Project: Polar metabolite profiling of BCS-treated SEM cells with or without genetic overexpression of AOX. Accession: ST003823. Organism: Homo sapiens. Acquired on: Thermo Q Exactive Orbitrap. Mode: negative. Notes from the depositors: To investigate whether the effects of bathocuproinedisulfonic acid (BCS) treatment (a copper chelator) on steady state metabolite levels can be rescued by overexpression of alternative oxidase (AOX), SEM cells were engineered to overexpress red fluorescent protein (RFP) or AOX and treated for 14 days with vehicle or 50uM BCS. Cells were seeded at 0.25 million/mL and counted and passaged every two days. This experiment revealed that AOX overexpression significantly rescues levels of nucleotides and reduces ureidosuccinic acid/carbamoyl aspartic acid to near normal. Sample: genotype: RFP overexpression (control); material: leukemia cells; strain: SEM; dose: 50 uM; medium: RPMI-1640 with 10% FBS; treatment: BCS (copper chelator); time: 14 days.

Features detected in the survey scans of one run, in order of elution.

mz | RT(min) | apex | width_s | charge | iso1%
151.999 | 3.27 | 2.8e5 | 9 | - | -
183.983 | 3.27 | 1.6e5 | 16 | - | -
92.022 | 3.27 | 1.6e5 | 19 | - | -
194.987 | 3.27 | 1.1e5 | 11 | - | -
139.999 | 3.27 | 1.0e5 | 6 | - | -
238.977 | 3.27 | 8.1e4 | 4 | - | -
411.178 | 3.27 | 7.5e4 | 7 | - | -
458.857 | 3.29 | 7.9e4 | 24 | - | -
322.980 | 3.30 | 6.0e5 | 23 | - | -
171.013 | 3.30 | 2.8e5 | 15 | - | -
204.976 | 3.30 | 2.4e5 | 12 | - | -
337.980 | 3.30 | 1.7e5 | 15 | - | -
168.997 | 3.30 | 1.7e5 | 15 | - | -
908.839 | 3.30 | 1.1e5 | 7 | - | -
167.010 | 3.30 | 1.1e5 | 6 | - | -
334.998 | 3.30 | 7.8e4 | 3 | - | -
122.007 | 3.32 | 5.2e5 | 25 | - | -
186.004 | 3.32 | 4.7e5 | 15 | - | -
212.973 | 3.32 | 3.0e5 | 15 | - | -
95.980 | 3.32 | 1.6e5 | 97 | - | -
584.909 | 3.32 | 1.4e5 | 12 | - | -
322.969 | 3.32 | 1.1e5 | 12 | - | -
225.981 | 3.32 | 1.1e5 | 6 | - | -
414.960 | 3.32 | 9.8e4 | 15 | - | -
672.910 | 3.32 | 9.8e4 | 18 | - | -
178.985 | 3.35 | 3.7e5 | 10 | - | -
161.009 | 3.35 | 2.9e5 | 16 | - | -
153.988 | 3.35 | 2.3e5 | 7 | - | -
71.014 | 3.35 | 2.0e5 | 24 | - | -
383.976 | 3.35 | 1.6e5 | 15 | - | -
94.996 | 3.35 | 1.5e5 | 10 | - | -
173.009 | 3.35 | 1.3e5 | 9 | - | -
398.994 | 3.35 | 1.3e5 | 24 | - | -
129.030 | 3.35 | 1.0e5 | 7 | - | -
450.915 | 3.35 | 7.4e4 | 3 | - | -
462.901 | 3.37 | 2.9e5 | 34 | - | -
411.005 | 3.37 | 1.2e5 | 16 | - | -
135.030 | 3.37 | 7.7e5 | 25 | - | -
165.992 | 3.37 | 5.1e5 | 75 | - | -
552.934 | 3.37 | 2.7e5 | 10 | - | -
182.975 | 3.37 | 1.6e5 | 13 | - | -
149.991 | 3.37 | 1.5e5 | 57 | - | -
277.975 | 3.37 | 1.1e5 | 13 | - | -
150.998 | 3.37 | 1.0e5 | 19 | - | -
288.014 | 3.37 | 7.6e4 | 9 | - | -
85.029 | 3.40 | 4.6e5 | 27 | - | -
106.995 | 3.40 | 1.9e5 | 4 | - | -
224.986 | 3.40 | 1.6e5 | 4 | - | -
149.042 | 3.40 | 1.4e5 | 22 | - | -
149.009 | 3.40 | 1.1e5 | 6 | - | -
154.996 | 3.40 | 9.4e4 | 6 | - | -
449.920 | 3.40 | 8.1e4 | 6 | - | -
147.030 | 3.42 | 3.3e5 | 112 | - | -
367.980 | 3.42 | 2.7e5 | 15 | - | -
209.003 | 3.42 | 2.7e5 | 49 | - | -
76.970 | 3.42 | 2.7e5 | 31 | - | -
135.002 | 3.42 | 1.7e5 | 71 | - | -
171.066 | 3.42 | 1.6e5 | 6 | - | -
135.971 | 3.42 | 1.5e5 | 12 | - | -
212.002 | 3.42 | 9.4e4 | 6 | - | -
291.160 | 3.42 | 7.8e4 | 7 | - | -
458.842 | 3.44 | 1.1e5 | 22 | - | -
876.869 | 3.45 | 5.0e5 | 18 | - | -
886.858 | 3.45 | 3.1e5 | 16 | - | -
153.988 | 3.45 | 2.9e5 | 6 | - | -
94.996 | 3.45 | 2.3e5 | 7 | - | -
155.988 | 3.45 | 1.6e5 | 13 | - | -
127.967 | 3.45 | 1.6e5 | 6 | - | -
368.974 | 3.47 | 2.2e5 | 31 | - | -
371.066 | 3.47 | 1.6e5 | 24 | - | -
151.963 | 3.50 | 1.0e6 | 38 | - | -
260.923 | 3.50 | 5.8e5 | 25 | - | -
178.984 | 3.50 | 4.3e5 | 22 | - | -
149.993 | 3.50 | 2.7e5 | 6 | - | -
179.056 | 3.50 | 2.1e5 | 10 | - | -
277.145 | 3.50 | 1.9e5 | 5 | - | -
157.087 | 3.50 | 1.6e5 | 9 | - | -
347.026 | 3.50 | 1.5e5 | 19 | - | -
145.051 | 3.50 | 1.3e5 | 6 | - | -
137.997 | 3.50 | 1.1e5 | 6 | - | -
248.080 | 3.50 | 7.9e4 | 6 | - | -
520.962 | 3.52 | 1.8e5 | 10 | - | -
255.219 | 3.52 | 6.3e4 | 9 | - | -
136.994 | 3.52 | 1.2e6 | 32 | - | -
167.988 | 3.52 | 1.2e6 | 49 | - | -
195.004 | 3.52 | 6.2e5 | 78 | - | -
855.890 | 3.52 | 4.9e5 | 19 | - | -
179.991 | 3.52 | 4.2e5 | 7 | - | -
184.952 | 3.52 | 3.1e5 | 6 | - | -
139.989 | 3.52 | 3.0e5 | 6 | - | -
877.871 | 3.52 | 2.0e5 | 16 | - | -
261.149 | 3.52 | 1.7e5 | 3 | - | -
167.958 | 3.52 | 1.6e5 | 13 | - | -
404.930 | 3.52 | 1.5e5 | 15 | - | -
367.971 | 3.54 | 1.3e6 | 31 | - | -
426.891 | 3.54 | 7.9e5 | 17 | - | -
442.933 | 3.54 | 3.6e5 | 4 | - | -
427.016 | 3.54 | 3.2e5 | 7 | - | -
448.920 | 3.54 | 3.2e5 | 20 | - | -
379.007 | 3.54 | 3.1e5 | 7 | - | -
402.967 | 3.54 | 2.2e5 | 14 | - | -
295.963 | 3.54 | 1.8e5 | 12 | - | -
398.997 | 3.54 | 1.5e5 | 16 | - | -
392.986 | 3.55 | 2.6e5 | 13 | - | -
108.994 | 3.55 | 2.2e5 | 10 | - | -
431.933 | 3.55 | 2.0e5 | 19 | - | -
230.962 | 3.55 | 1.7e5 | 13 | - | -
400.948 | 3.55 | 1.2e5 | 7 | - | -
262.961 | 3.55 | 1.1e5 | 6 | - | -
427.177 | 3.56 | 2.8e5 | 5 | - | -
152.971 | 3.57 | 1.3e6 | 43 | - | -
854.888 | 3.57 | 1.2e6 | 21 | - | -
430.930 | 3.57 | 1.1e6 | 41 | - | -
168.966 | 3.57 | 5.3e5 | 34 | - | -
87.009 | 3.57 | 1.7e5 | 25 | - | -
268.046 | 3.57 | 1.2e5 | 11 | - | -
323.983 | 3.59 | 1.1e5 | 10 | - | -
339.961 | 3.59 | 6.7e5 | 26 | - | -
216.933 | 3.59 | 4.9e5 | 30 | - | -
94.996 | 3.59 | 4.7e5 | 7 | - | -
139.963 | 3.59 | 4.5e5 | 24 | - | -
275.987 | 3.59 | 4.5e5 | 13 | - | -
856.885 | 3.59 | 4.4e5 | 18 | - | -
844.897 | 3.59 | 4.1e5 | 12 | - | -
106.995 | 3.59 | 3.9e5 | 6 | - | -
184.969 | 3.59 | 3.6e5 | 7 | - | -
106.736 | 3.59 | 3.4e5 | 26 | - | -
276.980 | 3.59 | 3.2e5 | 25 | - | -
83.014 | 3.59 | 2.9e5 | 13 | - | -
143.071 | 3.59 | 2.3e5 | 7 | - | -
426.877 | 3.61 | 8.6e5 | 22 | - | -
139.989 | 3.62 | 1.2e6 | 6 | - | -
426.907 | 3.62 | 1.1e6 | 35 | - | -
153.007 | 3.62 | 8.8e5 | 32 | - | -
414.937 | 3.62 | 4.5e5 | 7 | - | -
141.955 | 3.62 | 3.6e5 | 22 | - | -
275.013 | 3.62 | 2.3e5 | 3 | - | -
126.986 | 3.62 | 2.2e5 | 6 | - | -
178.929 | 3.62 | 2.1e5 | 7 | - | -
426.998 | 3.64 | 8.2e5 | 32 | - | -
340.953 | 3.64 | 6.7e5 | 28 | - | -
308.960 | 3.64 | 1.7e5 | 12 | - | -
111.009 | 3.64 | 1.2e6 | 44 | - | -
120.009 | 3.64 | 5.2e5 | 76 | - | -
122.995 | 3.64 | 5.2e5 | 6 | - | -
113.960 | 3.64 | 3.6e5 | 13 | - | -
152.939 | 3.64 | 2.3e5 | 9 | - | -
232.993 | 3.64 | 2.3e5 | 7 | - | -
101.024 | 3.67 | 7.4e5 | 15 | - | -
825.912 | 3.67 | 4.2e5 | 9 | - | -
73.029 | 3.67 | 3.4e5 | 12 | - | -
184.894 | 3.67 | 2.2e5 | 10 | - | -
294.960 | 3.69 | 1.2e6 | 43 | - | -
114.968 | 3.69 | 1.2e6 | 50 | - | -
99.009 | 3.69 | 8.5e5 | 22 | - | -
153.988 | 3.69 | 6.5e5 | 12 | - | -
427.165 | 3.69 | 3.9e5 | 10 | - | -
144.959 | 3.69 | 3.0e5 | 15 | - | -
293.952 | 3.69 | 2.4e5 | 10 | - | -
106.996 | 3.72 | 7.7e5 | 7 | - | -
127.971 | 3.72 | 6.3e5 | 21 | - | -
302.966 | 3.72 | 4.2e5 | 13 | - | -
231.954 | 3.72 | 3.5e5 | 3 | - | -
335.947 | 3.72 | 2.3e5 | 15 | - | -
230.946 | 3.74 | 1.2e6 | 40 | - | -
191.020 | 3.74 | 8.4e5 | 35 | - | -
290.957 | 3.74 | 3.1e5 | 15 | - | -
234.969 | 3.74 | 3.1e5 | 3 | - | -
257.867 | 3.77 | 1.2e6 | 8 | - | -
94.996 | 3.77 | 1.1e6 | 6 | - | -
152.984 | 3.77 | 9.2e5 | 10 | - | -
200.956 | 3.77 | 8.2e5 | 16 | - | -
136.004 | 3.77 | 8.2e5 | 41 | - | -
416.946 | 3.77 | 6.1e5 | 12 | - | -
291.949 | 3.77 | 4.5e5 | 9 | - | -
87.996 | 3.77 | 3.9e5 | 9 | - | -
153.988 | 3.79 | 1.0e6 | 6 | - | -
128.964 | 3.79 | 1.0e6 | 46 | - | -
824.910 | 3.79 | 9.5e5 | 16 | - | -
278.983 | 3.79 | 5.5e5 | 13 | - | -
122.007 | 3.79 | 5.3e5 | 7 | - | -
256.237 | 3.79 | 3.9e5 | 4 | - | -
427.172 | 3.79 | 3.9e5 | 3 | - | -
394.745 | 3.81 | 9.7e5 | 5 | - | -
352.980 | 3.81 | 3.9e5 | 10 | - | -
293.967 | 3.84 | 1.3e6 | 47 | - | -
87.996 | 3.84 | 7.1e5 | 10 | - | -
229.954 | 3.84 | 6.9e5 | 26 | - | -
384.943 | 3.84 | 3.3e5 | 26 | - | -
152.983 | 3.86 | 1.1e6 | 6 | - | -
258.025 | 3.86 | 6.4e5 | 4 | - | -
258.003 | 3.88 | 1.3e6 | 12 | - | -
185.960 | 3.89 | 1.3e6 | 48 | - | -
189.991 | 3.89 | 5.2e5 | 9 | - | -
89.024 | 3.89 | 5.0e5 | 6 | - | -
263.973 | 3.89 | 4.8e5 | 4 | - | -
275.013 | 3.89 | 3.5e5 | 7 | - | -
618.958 | 3.91 | 7.5e5 | 23 | - | -
586.993 | 3.91 | 6.4e5 | 13 | - | -
212.017 | 3.91 | 1.1e6 | 15 | - | -
